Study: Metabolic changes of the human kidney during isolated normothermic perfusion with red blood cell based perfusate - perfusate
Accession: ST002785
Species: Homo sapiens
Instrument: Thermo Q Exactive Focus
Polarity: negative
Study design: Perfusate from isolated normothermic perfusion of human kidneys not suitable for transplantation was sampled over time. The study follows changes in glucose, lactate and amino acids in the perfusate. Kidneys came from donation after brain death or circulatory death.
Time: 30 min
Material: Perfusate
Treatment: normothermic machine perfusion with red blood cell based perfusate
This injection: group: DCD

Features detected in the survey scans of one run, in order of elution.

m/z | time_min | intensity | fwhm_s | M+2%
254.015 | 1.71 | 3.7e4 | 10 | -
213.784 | 1.71 | 3.7e4 | 9 | -
129.019 | 1.71 | 2.4e5 | 25 | -
135.047 | 1.73 | 6.4e4 | 18 | -
187.051 | 1.74 | 3.9e4 | 23 | -
243.135 | 1.74 | 3.3e4 | 18 | -
169.834 | 1.76 | 1.5e5 | 10 | -
136.863 | 1.76 | 1.4e5 | 23 | -
167.837 | 1.76 | 1.4e5 | 10 | -
344.037 | 1.76 | 5.4e4 | 7 | -
233.810 | 1.76 | 3.8e4 | 10 | -
226.996 | 1.76 | 3.8e4 | 14 | -
218.876 | 1.76 | 2.1e5 | 9 | -
220.873 | 1.76 | 6.6e4 | 8 | -
143.868 | 1.76 | 3.9e4 | 10 | -
195.851 | 1.77 | 3.9e4 | 7 | -
193.854 | 1.77 | 1.7e5 | 7 | -
171.831 | 1.77 | 8.5e4 | 12 | -
235.809 | 1.78 | 4.2e4 | 10 | -
133.087 | 1.78 | 3.3e4 | 10 | -
208.789 | 1.79 | 3.6e4 | 9 | -
137.892 | 1.82 | 2.5e5 | 10 | -
143.061 | 1.82 | 1.1e5 | 8 | -
191.107 | 1.82 | 4.1e4 | 29 | -
207.088 | 1.82 | 3.2e4 | 17 | -
153.868 | 1.82 | 7.9e4 | 7 | -
138.890 | 1.82 | 6.3e4 | 9 | -
155.866 | 1.82 | 4.6e4 | 8 | -
159.076 | 1.83 | 7.2e4 | 17 | -
333.131 | 1.83 | 3.0e4 | 15 | -
208.921 | 1.83 | 6.0e4 | 11 | -
180.842 | 1.84 | 9.3e4 | 13 | -
194.093 | 1.84 | 5.1e4 | 13 | -
215.138 | 1.84 | 4.8e4 | 19 | -
178.844 | 1.85 | 1.0e5 | 12 | -
161.071 | 1.85 | 4.2e4 | 32 | -
192.078 | 1.85 | 3.3e4 | 17 | -
137.072 | 1.85 | 4.4e4 | 18 | -
235.120 | 1.86 | 5.2e4 | 18 | -
131.061 | 1.86 | 3.3e4 | 21 | -
319.152 | 1.86 | 5.1e4 | 15 | -
362.041 | 1.87 | 1.4e5 | 11 | -
210.088 | 1.88 | 1.3e5 | 12 | -
196.903 | 1.88 | 4.7e4 | 15 | -
349.074 | 1.89 | 2.4e5 | 14 | -
179.902 | 1.89 | 5.1e4 | 12 | -
74.962 | 1.89 | 3.2e4 | 4 | -
216.853 | 1.90 | 2.5e5 | 15 | -
116.972 | 1.90 | 1.9e5 | 12 | -
152.939 | 1.90 | 7.8e4 | 10 | -
407.033 | 1.90 | 6.8e4 | 11 | -
344.037 | 1.90 | 5.7e4 | 7 | -
176.884 | 1.90 | 4.8e4 | 11 | -
154.936 | 1.90 | 3.7e4 | 6 | -
439.969 | 1.90 | 3.4e4 | 11 | -
138.875 | 1.90 | 3.4e4 | 7 | -
384.007 | 1.90 | 3.1e4 | 2 | -
151.043 | 1.91 | 1.6e5 | 18 | -
336.071 | 1.91 | 8.2e4 | 7 | -
186.973 | 1.91 | 7.3e4 | 5 | -
135.047 | 1.91 | 6.1e4 | 11 | -
243.085 | 1.91 | 4.2e4 | 5 | -
254.961 | 1.91 | 4.1e4 | 5 | -
189.039 | 1.91 | 3.7e4 | 4 | -
364.055 | 1.91 | 3.7e4 | 6 | -
428.103 | 1.91 | 3.6e4 | 5 | -
338.067 | 1.91 | 3.4e4 | 4 | -
162.939 | 1.91 | 3.3e4 | 8 | -
176.983 | 1.91 | 1.3e5 | 6 | -
232.979 | 1.91 | 8.1e4 | 5 | -
124.984 | 1.91 | 6.3e4 | 10 | -
217.854 | 1.91 | 4.9e4 | 16 | -
220.976 | 1.91 | 4.3e4 | 4 | -
174.954 | 1.91 | 3.8e4 | 6 | -
210.931 | 1.91 | 3.7e4 | 8 | -
261.077 | 1.91 | 3.4e4 | 4 | -
201.906 | 1.92 | 8.9e4 | 11 | -
95.980 | 1.92 | 6.8e4 | 9 | -
132.942 | 1.92 | 4.6e4 | 6 | -
100.933 | 1.92 | 1.9e5 | 9 | -
113.926 | 1.92 | 1.0e5 | 9 | -
173.957 | 1.92 | 5.2e4 | 8 | -
150.989 | 1.92 | 3.1e4 | 9 | -
128.950 | 1.93 | 7.9e4 | 13 | -
99.925 | 1.93 | 5.3e4 | 10 | -
131.944 | 1.94 | 1.6e5 | 11 | -
203.063 | 1.94 | 4.7e4 | 6 | -
96.977 | 1.94 | 4.2e4 | 9 | -
133.923 | 1.94 | 3.4e4 | 7 | -
131.957 | 1.94 | 3.3e4 | 5 | -
249.099 | 1.94 | 5.7e4 | 7 | -
159.157 | 1.94 | 4.5e4 | 4 | -
241.106 | 1.95 | 2.4e5 | 9 | -
236.096 | 1.95 | 9.7e4 | 8 | -
177.905 | 1.95 | 6.9e4 | 14 | -
237.080 | 1.95 | 6.7e4 | 7 | -
299.028 | 1.95 | 5.9e4 | 4 | -
231.019 | 1.95 | 5.7e4 | 7 | -
116.010 | 1.95 | 5.5e4 | 17 | -
223.020 | 1.95 | 4.5e4 | 7 | -
241.085 | 1.95 | 4.4e4 | 7 | -
223.095 | 1.95 | 3.9e4 | 7 | -
205.159 | 1.95 | 1.9e5 | 22 | -
217.034 | 1.95 | 1.5e5 | 7 | -
180.033 | 1.95 | 6.7e4 | 6 | -
266.151 | 1.95 | 4.6e4 | 6 | -
88.004 | 1.95 | 4.1e4 | 7 | -
307.113 | 1.95 | 3.2e4 | 4 | -
156.998 | 1.96 | 1.9e5 | 8 | -
430.193 | 1.96 | 1.2e5 | 8 | -
157.005 | 1.96 | 7.1e4 | 8 | -
340.203 | 1.96 | 6.4e4 | 8 | -
301.128 | 1.96 | 5.4e4 | 6 | -
175.024 | 1.96 | 4.4e4 | 7 | -
204.128 | 1.96 | 3.2e4 | 4 | -
297.152 | 1.97 | 1.8e5 | 8 | -
168.999 | 1.97 | 1.5e5 | 9 | -
309.279 | 1.97 | 8.9e4 | 4 | -
235.973 | 1.97 | 5.6e4 | 11 | -
76.970 | 1.97 | 5.5e4 | 9 | -
341.194 | 1.97 | 5.3e4 | 8 | -
116.962 | 1.97 | 4.1e4 | 8 | -
265.148 | 1.98 | 3.0e5 | 9 | -
213.964 | 1.98 | 1.5e5 | 8 | -
222.080 | 1.98 | 1.3e5 | 8 | -
92.025 | 1.98 | 9.8e4 | 9 | -
197.060 | 1.98 | 6.5e4 | 7 | -
207.012 | 1.98 | 6.5e4 | 8 | -
118.969 | 1.98 | 6.1e4 | 12 | -
612.142 | 1.98 | 3.1e4 | 7 | -
156.001 | 1.98 | 2.7e5 | 9 | -
305.248 | 1.98 | 8.1e4 | 4 | -
307.264 | 1.98 | 7.7e4 | 4 | -
339.326 | 1.98 | 7.1e4 | 4 | -
110.976 | 1.98 | 6.6e4 | 9 | -
270.088 | 1.98 | 5.2e4 | 9 | -
226.996 | 1.98 | 3.7e4 | 2 | -
399.220 | 1.98 | 3.1e4 | 2 | -
120.035 | 1.99 | 1.3e5 | 9 | -
173.005 | 1.99 | 4.6e4 | 7 | -
157.061 | 1.99 | 4.3e4 | 8 | -
214.988 | 1.99 | 3.3e4 | 7 | -
339.199 | 1.99 | 3.0e5 | 8 | -
365.267 | 1.99 | 1.7e5 | 3 | -
327.233 | 1.99 | 1.6e5 | 4 | -
367.358 | 1.99 | 1.4e5 | 4 | -
140.986 | 1.99 | 1.4e5 | 10 | -
363.251 | 1.99 | 1.1e5 | 3 | -
171.012 | 1.99 | 1.0e5 | 6 | -
297.279 | 1.99 | 7.7e4 | 4 | -
381.373 | 1.99 | 7.4e4 | 4 | -
295.264 | 1.99 | 6.3e4 | 3 | -
136.991 | 1.99 | 5.5e4 | 7 | -
301.217 | 1.99 | 5.4e4 | 4 | -
353.342 | 1.99 | 5.3e4 | 3 | -
449.361 | 1.99 | 5.0e4 | 2 | -
122.976 | 1.99 | 3.9e4 | 5 | -
342.269 | 1.99 | 3.9e4 | 2 | -
233.918 | 1.99 | 3.9e4 | 8 | -
311.295 | 2.00 | 2.9e5 | 3 | -
343.285 | 2.00 | 1.8e5 | 3 | -
192.989 | 2.00 | 1.8e5 | 8 | -
315.209 | 2.00 | 1.6e5 | 3 | -
343.266 | 2.00 | 1.5e5 | 3 | -
250.112 | 2.00 | 1.4e5 | 3 | -
315.041 | 2.00 | 1.3e5 | 8 | -
118.932 | 2.00 | 1.2e5 | 9 | -
344.285 | 2.00 | 1.1e5 | 3 | -
537.488 | 2.00 | 9.4e4 | 2 | -
309.173 | 2.00 | 8.8e4 | 8 | -
341.269 | 2.00 | 7.5e4 | 5 | -
395.389 | 2.00 | 5.7e4 | 4 | -
224.077 | 2.00 | 5.3e4 | 7 | -
567.534 | 2.00 | 5.0e4 | 2 | -
568.333 | 2.00 | 4.8e4 | 3 | -
341.250 | 2.00 | 4.8e4 | 3 | -
565.521 | 2.00 | 4.5e4 | 2 | -
150.002 | 2.00 | 4.5e4 | 11 | -
561.486 | 2.00 | 4.4e4 | 2 | -
197.031 | 2.00 | 3.8e4 | 7 | -
221.067 | 2.00 | 3.4e4 | 10 | -
174.887 | 2.00 | 1.4e5 | 11 | -
179.057 | 2.00 | 9.4e4 | 4 | -
570.350 | 2.00 | 9.0e4 | 2 | -
137.024 | 2.00 | 6.6e4 | 3 | -
194.987 | 2.00 | 5.8e4 | 9 | -
353.200 | 2.00 | 5.1e4 | 7 | -
246.075 | 2.00 | 4.9e4 | 3 | -
337.235 | 2.01 | 3.0e5 | 3 | -
349.205 | 2.01 | 2.4e5 | 2 | -
511.473 | 2.01 | 2.2e5 | 2 | -
539.504 | 2.01 | 1.8e5 | 2 | -
446.188 | 2.01 | 1.4e5 | 9 | -
341.222 | 2.01 | 1.2e5 | 4 | -
365.236 | 2.01 | 1.0e5 | 3 | -
158.049 | 2.01 | 9.7e4 | 7 | -
136.028 | 2.01 | 9.6e4 | 9 | -
427.379 | 2.01 | 9.4e4 | 4 | -
422.117 | 2.01 | 9.3e4 | 8 | -
204.976 | 2.01 | 7.0e4 | 7 | -
225.069 | 2.01 | 6.9e4 | 3 | -
378.311 | 2.01 | 6.9e4 | 2 | -
377.450 | 2.01 | 5.6e4 | 1 | -
415.342 | 2.01 | 5.1e4 | 2 | -
332.173 | 2.01 | 5.0e4 | 2 | -
413.253 | 2.01 | 4.9e4 | 3 | -
285.134 | 2.01 | 4.8e4 | 3 | -
208.845 | 2.01 | 4.8e4 | 20 | -
159.157 | 2.01 | 4.2e4 | 3 | -
162.019 | 2.01 | 3.5e4 | 5 | -
313.191 | 2.01 | 2.3e5 | 2 | -
399.348 | 2.01 | 2.2e5 | 3 | -
327.253 | 2.01 | 2.1e5 | 3 | -
510.611 | 2.01 | 2.1e5 | 2 | -
239.201 | 2.01 | 1.7e5 | 3 | -
301.238 | 2.01 | 1.7e5 | 5 | -
336.374 | 2.01 | 1.7e5 | 2 | -
280.991 | 2.01 | 1.5e5 | 2 | -
187.097 | 2.01 | 1.5e5 | 2 | -
542.318 | 2.01 | 1.2e5 | 3 | -
124.991 | 2.01 | 9.8e4 | 9 | -
397.332 | 2.01 | 9.7e4 | 3 | -
337.205 | 2.01 | 9.6e4 | 2 | -
312.329 | 2.01 | 9.1e4 | 2 | -
289.193 | 2.01 | 8.9e4 | 2 | -
437.325 | 2.01 | 8.2e4 | 2 | -
329.269 | 2.01 | 7.8e4 | 4 | -
538.642 | 2.01 | 7.2e4 | 1 | -
226.007 | 2.01 | 3.9e4 | 3 | -
278.995 | 2.02 | 2.9e5 | 3 | -
217.061 | 2.02 | 2.8e5 | 9 | -
132.954 | 2.02 | 2.7e5 | 9 | -
213.186 | 2.02 | 2.5e5 | 2 | -
290.348 | 2.02 | 2.1e5 | 2 | -
398.486 | 2.02 | 1.9e5 | 2 | -
323.189 | 2.02 | 1.7e5 | 2 | -
313.386 | 2.02 | 1.7e5 | 2 | -
229.058 | 2.02 | 1.5e5 | 4 | -
166.022 | 2.02 | 1.2e5 | 11 | -
152.002 | 2.02 | 1.0e5 | 2 | -
219.058 | 2.02 | 9.8e4 | 9 | -
329.922 | 2.02 | 9.3e4 | 15 | -
300.376 | 2.02 | 9.1e4 | 3 | -
421.329 | 2.02 | 8.8e4 | 3 | -
251.352 | 2.02 | 8.8e4 | 2 | -
302.984 | 2.02 | 8.7e4 | 3 | -
214.047 | 2.02 | 8.6e4 | 2 | -
315.382 | 2.02 | 8.5e4 | 2 | -
425.363 | 2.02 | 7.4e4 | 7 | -
338.961 | 2.02 | 6.7e4 | 2 | -
541.457 | 2.02 | 6.4e4 | 1 | -
280.937 | 2.02 | 6.4e4 | 4 | -
251.201 | 2.02 | 5.8e4 | 2 | -
357.937 | 2.02 | 4.7e4 | 13 | -
86.025 | 2.02 | 3.7e4 | 3 | -
187.028 | 2.02 | 3.7e4 | 2 | -
194.049 | 2.02 | 3.5e4 | 8 | -
123.021 | 2.02 | 3.2e4 | 3 | -
380.013 | 2.03 | 2.8e5 | 7 | -
185.154 | 2.03 | 1.9e5 | 4 | -
404.014 | 2.03 | 1.3e5 | 10 | -
272.062 | 2.03 | 1.1e5 | 10 | -
173.081 | 2.03 | 8.6e4 | 3 | -
243.992 | 2.03 | 8.4e4 | 3 | -
326.048 | 2.03 | 7.4e4 | 3 | -
215.032 | 2.03 | 7.3e4 | 10 | -
238.343 | 2.03 | 7.0e4 | 2 | -
292.344 | 2.03 | 6.9e4 | 2 | -
263.023 | 2.03 | 5.9e4 | 4 | -
223.170 | 2.03 | 5.9e4 | 2 | -
313.238 | 2.03 | 5.9e4 | 4 | -
439.969 | 2.03 | 5.8e4 | 15 | -
344.037 | 2.03 | 5.7e4 | 2 | -
248.080 | 2.03 | 5.5e4 | 3 | -
222.314 | 2.03 | 4.7e4 | 2 | -
369.300 | 2.03 | 4.3e4 | 2 | -
152.883 | 2.03 | 1.6e5 | 24 | -
266.187 | 2.03 | 9.7e4 | 11 | -
357.003 | 2.03 | 7.5e4 | 8 | -
162.893 | 2.03 | 5.0e4 | 8 | -
167.071 | 2.03 | 4.5e4 | 2 | -
121.944 | 2.04 | 1.7e5 | 21 | -
150.886 | 2.04 | 1.6e5 | 26 | -
145.050 | 2.04 | 1.5e5 | 3 | -
96.922 | 2.04 | 8.7e4 | 7 | -
233.918 | 2.04 | 5.3e4 | 5 | -
136.877 | 2.04 | 5.3e4 | 5 | -
256.994 | 2.04 | 5.1e4 | 21 | -
382.010 | 2.04 | 1.7e5 | 6 | -
163.896 | 2.04 | 1.2e5 | 6 | -
197.154 | 2.04 | 9.5e4 | 3 | -
298.247 | 2.04 | 5.9e4 | 4 | -
437.972 | 2.04 | 5.2e4 | 8 | -
191.107 | 2.04 | 4.6e4 | 9 | -
154.881 | 2.04 | 4.6e4 | 10 | -
273.030 | 2.04 | 3.9e4 | 1 | -
197.038 | 2.04 | 3.1e4 | 1 | -
183.139 | 2.05 | 1.2e5 | 3 | -
241.012 | 2.05 | 1.2e5 | 7 | -
126.905 | 2.05 | 5.6e4 | 7 | -
384.007 | 2.05 | 4.6e4 | 4 | -
270.798 | 2.05 | 4.3e4 | 15 | -
173.071 | 2.05 | 3.9e4 | 1 | -
384.022 | 2.05 | 3.1e4 | 3 | -
219.175 | 2.05 | 1.2e5 | 51 | -
269.212 | 2.05 | 1.1e5 | 4 | -
180.078 | 2.05 | 5.8e4 | 12 | -
172.106 | 2.05 | 5.2e4 | 28 | -
243.009 | 2.05 | 4.8e4 | 5 | -
97.965 | 2.05 | 4.7e4 | 60 | -
157.976 | 2.05 | 4.6e4 | 3 | -
201.149 | 2.06 | 1.2e5 | 3 | -
236.105 | 2.06 | 1.0e5 | 3 | -
165.894 | 2.06 | 1.0e5 | 7 | -
299.259 | 2.06 | 1.0e5 | 4 | -
213.149 | 2.06 | 9.8e4 | 8 | -
180.842 | 2.06 | 8.8e4 | 6 | -
217.144 | 2.06 | 8.2e4 | 3 | -
295.227 | 2.06 | 7.5e4 | 5 | -
311.222 | 2.06 | 7.1e4 | 4 | -
194.093 | 2.06 | 6.9e4 | 11 | -
221.154 | 2.06 | 6.8e4 | 4 | -
229.144 | 2.06 | 5.9e4 | 5 | -
319.152 | 2.06 | 5.7e4 | 7 | -
150.075 | 2.06 | 5.5e4 | 8 | -
352.056 | 2.06 | 4.8e4 | 2 | -
228.033 | 2.06 | 4.7e4 | 4 | -
187.051 | 2.06 | 4.6e4 | 9 | -
179.092 | 2.06 | 4.5e4 | 3 | -
206.163 | 2.06 | 3.6e4 | 3 | -
253.145 | 2.06 | 3.5e4 | 9 | -
229.180 | 2.06 | 3.1e4 | 2 | -
309.204 | 2.06 | 1.8e5 | 2 | -
356.171 | 2.06 | 1.5e5 | 3 | -
169.063 | 2.06 | 1.3e5 | 9 | -
189.140 | 2.06 | 1.3e5 | 20 | -
167.836 | 2.06 | 1.0e5 | 5 | -
215.128 | 2.06 | 1.0e5 | 4 | -
155.866 | 2.06 | 7.8e4 | 5 | -
434.947 | 2.06 | 7.4e4 | 5 | -
211.095 | 2.06 | 7.4e4 | 4 | -
136.899 | 2.06 | 6.8e4 | 3 | -
305.198 | 2.06 | 6.7e4 | 3 | -
208.789 | 2.06 | 5.4e4 | 6 | -
575.467 | 2.06 | 5.1e4 | 6 | -
213.113 | 2.06 | 4.4e4 | 4 | -
449.363 | 2.06 | 4.3e4 | 4 | -
445.332 | 2.06 | 4.1e4 | 7 | -
277.202 | 2.07 | 2.9e5 | 3 | -
362.041 | 2.07 | 2.8e5 | 10 | -
201.066 | 2.07 | 2.2e5 | 5 | -
248.973 | 2.07 | 2.1e5 | 29 | -
271.228 | 2.07 | 1.9e5 | 4 | -
199.134 | 2.07 | 1.1e5 | 5 | -
155.108 | 2.07 | 7.7e4 | 7 | -
241.144 | 2.07 | 7.4e4 | 7 | -
178.815 | 2.07 | 6.9e4 | 5 | -
277.059 | 2.07 | 5.8e4 | 16 | -
139.113 | 2.07 | 5.2e4 | 6 | -
176.817 | 2.07 | 4.9e4 | 5 | -
133.087 | 2.07 | 4.8e4 | 2 | -
142.209 | 2.07 | 4.4e4 | 2 | -
134.936 | 2.07 | 4.3e4 | 3 | -
139.017 | 2.07 | 4.0e4 | 2 | -
196.910 | 2.07 | 3.9e4 | 6 | -
266.803 | 2.07 | 3.6e4 | 16 | -
307.203 | 2.07 | 3.2e4 | 3 | -
189.113 | 2.07 | 1.4e5 | 5 | -
242.176 | 2.07 | 1.3e5 | 42 | -
243.196 | 2.07 | 1.1e5 | 4 | -
153.868 | 2.07 | 1.1e5 | 6 | -
214.022 | 2.07 | 9.4e4 | 8 | -
201.122 | 2.07 | 9.0e4 | 387 | -
378.971 | 2.07 | 8.3e4 | 6 | -
175.124 | 2.07 | 8.1e4 | 7 | -
178.844 | 2.07 | 8.1e4 | 5 | -
215.165 | 2.07 | 7.9e4 | 15 | -
138.875 | 2.07 | 7.8e4 | 10 | -
135.093 | 2.07 | 7.0e4 | 44 | -
241.084 | 2.07 | 6.9e4 | 4 | -
167.108 | 2.07 | 6.4e4 | 5 | -
285.206 | 2.07 | 6.4e4 | 5 | -
114.100 | 2.07 | 6.1e4 | 4 | -
241.181 | 2.07 | 5.6e4 | 8 | -
125.097 | 2.07 | 5.4e4 | 5 | -
244.155 | 2.07 | 5.1e4 | 2 | -
134.080 | 2.07 | 5.0e4 | 5 | -
333.131 | 2.07 | 5.0e4 | 7 | -
193.854 | 2.07 | 4.9e4 | 5 | -
325.200 | 2.07 | 4.8e4 | 5 | -
447.347 | 2.07 | 3.6e4 | 8 | -
595.493 | 2.08 | 1.3e5 | 7 | -
380.969 | 2.08 | 9.2e4 | 6 | -
319.212 | 2.08 | 7.7e4 | 6 | -
210.842 | 2.08 | 6.4e4 | 23 | -
235.120 | 2.08 | 5.7e4 | 21 | -
206.792 | 2.08 | 4.9e4 | 3 | -
237.061 | 2.08 | 4.9e4 | 6 | -
134.853 | 2.08 | 4.1e4 | 7 | -
232.950 | 2.08 | 3.9e4 | 5 | -
